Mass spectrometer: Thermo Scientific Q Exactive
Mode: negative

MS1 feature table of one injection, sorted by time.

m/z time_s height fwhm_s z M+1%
165.028 369 8.0e4 7 - -
391.071 369 7.3e4 3 - -
389.218 369 6.0e4 5 - -
359.208 369 6.0e4 5 - -
473.074 369 5.6e4 3 - -
327.181 369 5.0e4 3 - -
167.071 369 4.6e4 21 - -
287.150 369 3.9e4 6 - -
461.239 369 3.8e4 4 - -
221.155 369 3.8e4 5 - -
473.275 369 3.8e4 5 - -
139.051 369 3.4e4 3 - -
140.072 369 3.2e4 5 - -
134.036 369 3.2e4 4 - -
193.065 369 1.4e5 4 - -
259.119 369 1.3e5 5 - -
393.213 369 9.4e4 5 - -
244.130 369 8.4e4 3 - -
377.218 369 7.6e4 6 - -
535.312 369 7.2e4 4 - -
435.223 369 6.9e4 4 - -
479.286 369 6.6e4 3 - -
435.260 369 6.5e4 4 - -
269.212 369 6.3e4 10 - -
511.275 369 6.2e4 4 - -
507.280 369 6.1e4 6 - -
195.103 369 5.9e4 6 - -
124.040 369 5.3e4 4 - -
335.090 369 5.2e4 3 - -
190.036 369 5.1e4 2 - -
345.192 369 4.8e4 6 - -
105.038 369 4.7e4 11 - -
491.286 369 4.7e4 4 - -
235.974 369 4.3e4 24 - -
135.051 369 4.0e4 33 - -
523.276 369 3.9e4 2 - -
329.161 369 3.8e4 6 - -
385.223 369 3.6e4 3 - -
177.092 369 3.4e4 4 - -
165.067 369 3.4e4 13 - -
